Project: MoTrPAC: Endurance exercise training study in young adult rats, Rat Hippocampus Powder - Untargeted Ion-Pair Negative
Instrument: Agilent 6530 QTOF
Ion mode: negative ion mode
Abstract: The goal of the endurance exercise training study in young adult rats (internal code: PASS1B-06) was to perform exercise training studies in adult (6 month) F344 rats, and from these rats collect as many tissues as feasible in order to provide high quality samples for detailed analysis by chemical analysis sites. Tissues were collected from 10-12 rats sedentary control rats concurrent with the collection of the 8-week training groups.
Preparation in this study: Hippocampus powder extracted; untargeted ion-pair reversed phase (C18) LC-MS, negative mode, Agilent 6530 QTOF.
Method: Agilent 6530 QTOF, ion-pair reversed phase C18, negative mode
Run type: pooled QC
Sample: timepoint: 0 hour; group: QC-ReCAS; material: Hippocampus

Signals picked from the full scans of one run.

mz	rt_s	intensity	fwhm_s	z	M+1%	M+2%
924.006	860	1.0e3	22	-	-	-
890.006	860	1.0e3	10	-	-	-
948.997	860	1.0e3	7	-	-	-
389.987	860	9.4e2	8	-	-	-
377.179	860	9.3e2	5	-	-	-
1156.021	861	2.3e3	19	-	-	-
1142.014	861	2.0e3	19	-	-	-
1110.018	861	1.9e3	19	-	-	-
1162.020	861	1.9e3	29	-	-	-
1096.015	861	1.8e3	14	1	105	-
1153.013	861	1.8e3	17	-	-	-
1035.006	861	1.7e3	12	-	-	-
1066.020	861	1.7e3	10	-	-	-
1044.018	861	1.7e3	8	-	-	-
1088.014	861	1.7e3	19	-	-	-
1124.997	861	1.7e3	8	-	-	-
1133.011	861	1.7e3	19	-	-	-
1079.010	861	1.6e3	16	-	-	-
1137.012	861	1.6e3	14	-	-	-
1082.014	861	1.6e3	6	1	100	-
978.005	861	1.6e3	9	-	-	-
1008.008	861	1.6e3	14	-	-	-
112.983	861	1.3e3	17	-	-	-
918.993	861	1.2e3	17	-	-	-
1033.003	861	1.1e3	12	-	-	-
632.258	861	1.0e3	6	-	-	-
63.992	861	9.2e2	13	-	-	-
928.991	861	9.0e2	14	-	-	-
912.002	861	8.8e2	12	-	-	-
932.025	861	8.5e2	8	-	-	-
530.340	862	1.8e3	5	-	-	-
1092.012	862	1.7e3	19	-	-	-
1076.016	862	1.7e3	18	-	-	-
1024.008	862	1.7e3	14	-	-	-
690.012	862	1.6e3	4	-	-	-
1003.006	862	1.4e3	13	-	-	-
1065.001	862	1.4e3	17	-	-	-
1015.006	862	1.4e3	12	-	-	-
435.088	862	1.4e3	7	-	-	-
1004.987	862	1.4e3	8	-	-	-
1000.993	862	1.3e3	11	-	-	-
605.039	862	1.3e3	5	-	-	-
574.292	862	1.1e3	19	-	-	-
968.018	862	1.1e3	15	-	-	-
556.966	862	1.0e3	16	-	-	-
956.999	862	9.9e2	6	-	-	-
468.272	863	2.4e3	17	-	-	-
1176.025	863	2.2e3	26	-	-	-
1146.021	863	2.2e3	8	-	-	-
750.381	863	2.2e3	4	-	-	-
1124.015	863	2.1e3	13	-	-	-
1182.019	863	2.0e3	19	1	74	-
1108.014	863	1.9e3	19	-	-	-
1118.019	863	1.9e3	15	-	-	-
1136.024	863	1.9e3	23	-	-	-
1174.018	863	1.8e3	19	-	-	-
1060.013	863	1.8e3	17	1	94	-
1168.019	863	1.8e3	14	-	-	-
570.313	863	1.7e3	16	-	-	-
586.312	863	1.6e3	14	-	-	-
1052.999	863	1.5e3	9	-	-	-
567.302	863	1.4e3	5	-	-	-
948.001	863	1.3e3	13	-	-	-
963.992	863	1.2e3	14	-	-	-
568.304	863	1.1e3	12	-	-	-
930.011	863	1.1e3	22	-	-	-
900.989	863	1.1e3	10	-	-	-
946.995	863	9.7e2	19	-	-	-
1188.025	864	2.2e3	11	-	-	-
1086.022	864	2.1e3	17	-	-	-
1157.016	864	2.1e3	11	1	99	78
1062.010	864	2.1e3	14	-	-	-
1138.013	864	2.0e3	14	-	-	-
1140.021	864	1.9e3	17	-	-	-
1114.018	864	1.8e3	19	-	-	-
440.148	864	1.8e3	5	-	-	-
1004.005	864	1.7e3	7	-	-	-
1196.027	864	1.7e3	22	-	-	-
1040.019	864	1.6e3	10	-	-	-
1072.007	864	1.6e3	8	-	-	-
1067.002	864	1.6e3	11	-	-	-
1045.009	864	1.5e3	17	-	-	-
1050.013	864	1.5e3	9	-	-	-
994.015	864	1.5e3	27	-	-	-
1009.008	864	1.5e3	11	-	-	-
1030.000	864	1.4e3	8	-	-	-
929.996	864	1.3e3	14	-	-	-
940.010	864	1.2e3	9	-	-	-
493.316	864	1.1e3	9	-	-	-
788.228	864	1.0e3	5	-	-	-
945.991	864	9.5e2	16	-	-	-
973.009	864	9.3e2	9	-	-	-
903.988	864	8.7e2	9	-	-	-
912.999	864	8.6e2	11	-	-	-
544.265	865	2.7e3	17	1	36	-
573.298	865	2.5e3	10	-	-	-
1144.023	865	1.9e3	17	-	-	-
1140.997	865	1.9e3	9	-	-	-
1098.013	865	1.9e3	14	-	-	-
1166.030	865	1.9e3	26	-	-	-
1090.014	865	1.8e3	17	-	-	-
1102.025	865	1.7e3	25	-	-	-
316.913	865	1.7e3	12	-	-	-
970.008	865	1.6e3	14	-	-	-
1121.006	865	1.6e3	19	-	-	-
407.253	865	1.5e3	17	-	-	-
986.022	865	1.4e3	9	-	-	-
892.979	865	1.4e3	16	-	-	-
942.011	865	1.4e3	19	-	-	-
893.985	865	1.3e3	5	-	-	-
553.990	865	1.3e3	17	-	-	-
115.917	865	1.3e3	9	-	-	-
958.000	865	1.2e3	7	-	-	-
481.290	865	1.2e3	17	-	-	-
309.143	865	1.2e3	12	-	-	-
595.300	865	1.2e3	6	-	-	-
551.305	865	1.1e3	12	-	-	-
874.991	865	9.1e2	12	-	-	-
976.957	866	3.5e3	12	-	-	-
494.283	866	2.3e3	16	-	-	-
872.201	866	2.1e3	7	1	52	-
1026.011	866	2.0e3	19	-	-	-
1122.017	866	2.0e3	19	-	-	-
638.046	866	1.8e3	8	1	44	-
1192.048	866	1.8e3	13	-	-	-
982.000	866	1.8e3	19	-	-	-
1056.015	866	1.6e3	23	-	-	-
231.936	866	1.6e3	19	-	-	-
1125.014	866	1.5e3	11	-	-	-
1096.995	866	1.5e3	6	-	-	-
974.003	866	1.5e3	17	-	-	-
382.207	866	1.4e3	6	-	-	-
1127.125	866	1.4e3	8	-	-	-
1037.018	866	1.3e3	25	-	-	-
464.121	866	1.3e3	8	-	-	-
934.005	866	1.3e3	18	1	69	-
962.015	866	1.3e3	20	-	-	-
993.003	866	1.1e3	6	-	-	-
728.574	866	1.1e3	9	-	-	-
593.346	866	9.5e2	4	-	-	-
967.010	866	9.4e2	8	-	-	-
910.989	866	9.1e2	5	-	-	-
950.994	866	8.9e2	16	-	-	-
1188.160	866	8.4e2	11	-	-	-
949.004	866	8.4e2	10	-	-	-
1146.895	867	2.7e3	9	1	31	-
787.226	867	2.4e3	6	-	-	-
617.275	867	2.1e3	6	-	-	-
1106.019	867	2.0e3	19	-	-	-
1066.000	867	1.8e3	8	-	-	-
1042.011	867	1.8e3	17	-	-	-
998.007	867	1.8e3	12	-	-	-
1042.147	867	1.7e3	7	-	-	-
1006.001	867	1.6e3	11	-	-	-
956.000	867	1.6e3	9	-	-	-
365.221	867	1.4e3	4	-	-	-
1028.015	867	1.4e3	21	-	-	-
972.003	867	1.3e3	12	-	-	-
976.007	867	1.3e3	9	-	-	-
1024.995	867	1.2e3	11	-	-	-
937.998	867	1.1e3	13	-	-	-
461.144	867	1.1e3	8	-	-	-
958.176	867	1.0e3	4	-	-	-
1103.191	867	9.3e2	7	-	-	-
872.990	867	9.0e2	8	-	-	-
917.989	867	8.9e2	6	-	-	-
1061.922	868	3.0e3	11	-	-	-
496.297	868	2.4e3	12	-	-	-
810.577	868	2.3e3	10	-	-	-
1184.023	868	2.1e3	17	-	-	-
1046.011	868	2.0e3	19	-	-	-
1126.016	868	1.9e3	19	-	-	-
1040.008	868	1.9e3	9	-	-	-
1154.009	868	1.8e3	7	1	101	-
132.919	868	1.7e3	22	-	-	-
990.011	868	1.7e3	26	-	-	-
1074.016	868	1.7e3	25	-	-	-
1198.014	868	1.6e3	7	-	-	-
556.268	868	1.6e3	8	-	-	-
512.294	868	1.6e3	16	-	-	-
953.009	868	1.6e3	7	-	-	-
1020.995	868	1.3e3	7	-	-	-
920.001	868	1.2e3	17	1	79	-
931.990	868	1.2e3	7	-	-	-
899.990	868	1.2e3	5	-	-	-
1025.028	868	1.1e3	7	-	-	-
472.247	868	1.0e3	7	-	-	-
944.985	868	9.6e2	7	-	-	-
944.013	868	8.8e2	24	-	-	-
884.000	868	8.7e2	7	-	-	-
143.987	868	8.4e2	19	-	-	-
1044.000	869	1.7e3	7	-	-	-
952.004	869	1.5e3	13	-	-	-
387.015	869	1.4e3	17	-	-	-
1036.010	869	1.4e3	15	-	-	-
1049.009	869	1.4e3	22	-	-	-
554.284	869	1.4e3	19	-	-	-
1068.038	870	1.6e3	13	-	-	-
1016.044	870	1.5e3	15	-	-	-
1177.039	870	1.5e3	15	-	-	-
1017.026	870	1.4e3	8	-	-	-
1165.046	870	1.2e3	15	-	-	-
958.036	870	9.2e2	15	-	-	-
984.990	871	1.6e3	17	-	-	-
1190.029	871	1.6e3	13	1	66	-
1182.052	871	1.5e3	12	-	-	-
992.004	871	1.5e3	19	-	-	-
1078.004	871	1.4e3	7	-	-	-
1106.991	871	1.3e3	7	-	-	-
1157.034	871	1.2e3	11	-	-	-
999.023	871	1.1e3	10	-	-	-
1067.018	871	1.1e3	16	-	-	-
1035.032	871	1.1e3	10	-	-	-
1093.004	871	1.1e3	10	-	-	-
497.300	871	1.0e3	13	-	-	-
558.278	871	1.0e3	14	-	-	-
402.285	871	8.8e2	17	-	-	-
1038.006	872	3.5e3	22	-	-	-
494.316	872	2.0e3	16	-	-	-
1116.011	872	1.6e3	7	-	-	-
469.016	872	1.5e3	17	-	-	-
471.990	872	1.5e3	16	3	127	-
1064.016	872	1.5e3	18	1	79	-
1032.022	872	1.4e3	18	-	-	-
946.008	872	1.4e3	13	-	-	-
727.571	872	1.3e3	13	-	-	-
390.301	872	1.3e3	14	-	-	-
1079.030	872	1.2e3	7	-	-	-
1053.010	872	1.1e3	11	-	-	-
469.273	872	1.0e3	16	-	-	-
902.004	872	1.0e3	14	-	-	-
1107.036	872	9.4e2	14	-	-	-
1055.020	872	9.1e2	13	-	-	-
656.832	873	3.4e3	7	-	-	-
911.763	873	3.2e3	7	-	-	-
1038.028	873	2.1e3	12	1	50	67
401.899	873	2.0e3	16	-	-	-
486.875	873	1.8e3	19	-	-	-
1134.041	873	1.8e3	10	-	-	-
953.036	873	1.8e3	8	-	-	-
1138.039	873	1.7e3	17	-	-	-
485.280	873	1.6e3	7	-	-	-
1090.040	873	1.5e3	11	-	-	-
1166.050	873	1.5e3	10	1	64	-
1010.032	873	1.5e3	13	-	-	-
1066.031	873	1.5e3	17	-	-	-
1198.053	873	1.4e3	8	-	-	-
1120.043	873	1.4e3	16	-	-	-
498.292	873	1.4e3	14	-	-	-
1082.027	873	1.3e3	15	-	-	-
1160.048	873	1.3e3	20	-	-	-
1056.040	873	1.2e3	10	-	-	-
542.311	873	1.2e3	22	-	-	-
316.921	873	1.1e3	41	-	-	-
1171.046	873	1.1e3	13	-	-	-
968.032	873	1.1e3	12	1	67	-
1103.021	873	1.1e3	6	-	-	-
956.014	873	1.1e3	10	-	-	-
1027.028	873	9.9e2	14	-	-	-
1139.024	873	8.9e2	5	-	-	-
1165.027	874	1.1e3	9	-	-	-
309.174	875	3.0e3	4	-	-	-
130.944	875	2.8e3	19	-	-	-
1164.040	875	2.1e3	5	-	-	-
1104.040	875	1.6e3	13	-	-	-
1140.039	875	1.6e3	18	1	77	-
1130.047	875	1.6e3	8	-	-	-
1042.031	875	1.6e3	13	-	-	-
1110.044	875	1.6e3	15	-	-	-
1144.038	875	1.6e3	8	-	-	-
1062.032	875	1.5e3	11	-	-	-
1078.036	875	1.5e3	12	-	-	-
1088.033	875	1.5e3	10	-	-	-
1183.045	875	1.4e3	14	1	106	-
1098.030	875	1.4e3	15	1	82	-
632.279	875	1.4e3	27	-	-	-
972.034	875	1.3e3	12	-	-	-
1075.022	875	1.3e3	16	-	-	-
982.027	875	1.3e3	9	-	-	-
964.025	875	1.1e3	14	-	-	-
1085.031	875	1.1e3	17	-	-	-
1087.017	875	9.0e2	13	-	-	-
1075.977	876	3.3e3	12	-	-	-
1160.946	876	2.7e3	13	-	-	-
586.327	876	1.6e3	19	-	-	-
512.310	876	1.6e3	12	-	-	-
568.103	876	1.5e3	9	-	-	-
1151.042	876	1.3e3	6	-	-	-
882.612	876	1.3e3	8	-	-	-
1133.030	876	1.2e3	14	-	-	-
1119.021	876	1.2e3	12	-	-	-
1147.031	876	1.1e3	14	-	-	-
908.010	876	1.1e3	22	-	-	-
966.029	876	1.1e3	8	-	-	-
907.019	876	1.0e3	7	-	-	-
1007.019	876	1.0e3	7	-	-	-
997.018	876	1.0e3	9	-	-	-
601.424	876	9.9e2	9	-	-	-
1117.245	876	9.7e2	5	-	-	-
1011.025	876	9.4e2	5	-	-	-
1137.030	876	9.3e2	7	-	-	-
918.005	876	8.5e2	9	-	-	-
1070.214	877	3.2e3	11	1	41	-
567.105	877	2.2e3	11	-	-	-
824.556	877	2.1e3	8	-	-	-
560.153	877	1.6e3	7	-	-	-
527.324	877	1.6e3	11	-	-	-
994.025	877	1.4e3	15	1	50	-
551.320	877	1.2e3	17	-	-	-
1149.434	877	1.2e3	8	-	-	-
574.309	877	1.1e3	12	-	-	-
571.335	877	1.0e3	10	-	-	-
811.599	877	8.9e2	55	-	-	-
639.179	877	8.8e2	10	-	-	-
475.174	878	3.5e3	8	1	20	-
754.523	878	2.1e3	7	-	-	-
489.365	878	2.0e3	22	-	-	-
822.036	878	1.9e3	11	1	68	-
776.505	878	1.6e3	5	-	-	-
565.332	878	1.5e3	11	-	-	-
1064.460	878	1.5e3	8	-	-	-
1044.028	878	1.4e3	8	-	-	-
323.168	878	1.4e3	12	-	-	-
1124.040	878	1.3e3	14	-	-	-
979.485	878	1.2e3	7	1	72	-
1018.024	878	1.1e3	21	1	86	91
631.308	878	1.1e3	4	-	-	-
607.377	878	1.1e3	9	-	-	-
745.470	878	1.1e3	5	-	-	-
970.024	878	1.1e3	18	-	-	-
733.080	878	9.9e2	6	-	-	-
593.018	878	9.8e2	33	-	-	-
1139.031	878	9.7e2	16	-	-	-
1153.027	878	9.4e2	12	-	-	-
1113.043	878	8.8e2	7	-	-	-
1155.189	879	2.7e3	9	1	44	26
554.454	879	2.7e3	6	-	-	-
227.202	879	2.6e3	6	-	-	-
1108.036	879	1.4e3	19	-	-	-
1180.049	879	1.4e3	11	-	-	-
516.964	879	1.2e3	6	-	-	-
1034.034	879	1.1e3	18	-	-	-
1101.032	879	1.1e3	8	-	-	-
645.132	879	1.0e3	10	-	-	-
956.023	879	9.5e2	6	-	-	-
478.149	880	3.3e3	9	-	-	-
591.181	880	2.8e3	5	-	-	-
353.201	880	2.6e3	6	-	-	-
503.229	880	2.4e3	5	-	-	-
761.136	880	1.9e3	4	-	-	-
1184.037	880	1.5e3	16	-	-	-
132.924	880	1.4e3	40	-	-	-
556.295	880	1.3e3	11	-	-	-
573.359	880	1.3e3	8	-	-	-
1169.030	880	1.1e3	7	-	-	-
1022.024	880	9.8e2	5	1	61	-
1025.021	880	8.8e2	6	-	-	-
501.342	881	2.2e3	4	-	-	-
557.177	881	1.9e3	9	-	-	-
374.164	881	1.7e3	10	-	-	-
563.128	881	1.6e3	7	-	-	-
825.556	881	1.4e3	7	-	-	-
1118.022	881	1.3e3	7	-	-	-
1156.033	881	1.2e3	6	-	-	-
648.104	881	1.1e3	7	-	-	-
1128.031	881	1.1e3	10	-	-	-
823.030	881	1.1e3	13	-	-	-
982.017	881	1.0e3	21	-	-	-
938.020	881	1.0e3	17	-	-	-
756.388	881	9.6e2	4	-	-	-
1099.020	881	8.8e2	14	-	-	-
1045.017	881	8.5e2	5	-	-	-
1097.016	881	8.3e2	9	-	-	-
1115.022	881	8.3e2	10	-	-	-
199.170	882	2.9e3	5	-	-	-
603.307	882	2.2e3	7	-	-	-
600.334	882	1.9e3	6	-	-	-
803.277	882	1.9e3	8	-	-	-
1164.032	882	1.4e3	9	-	-	-
1046.022	882	1.3e3	13	-	-	-
1143.036	882	9.8e2	6	-	-	-
554.348	882	8.9e2	7	-	-	-
806.623	882	8.5e2	31	-	-	-
397.227	883	2.3e3	5	-	-	-
475.331	883	1.4e3	38	-	-	-
1036.020	883	1.2e3	7	-	-	-
668.628	883	1.1e3	43	-	-	-
529.293	884	3.5e3	5	-	-	-
526.317	884	3.1e3	5	-	-	-
494.332	884	2.6e3	45	-	-	-
441.252	884	1.9e3	4	-	-	-
579.305	884	1.5e3	6	-	-	-
468.284	884	1.5e3	29	-	-	-
914.068	884	1.2e3	5	-	-	-
567.354	884	1.1e3	5	-	-	-
1008.019	884	1.1e3	9	-	-	-
634.330	884	1.1e3	13	-	-	-
472.338	884	8.8e2	16	-	-	-
869.197	884	8.4e2	4	-	-	-
701.292	885	2.0e3	5	1	51	-
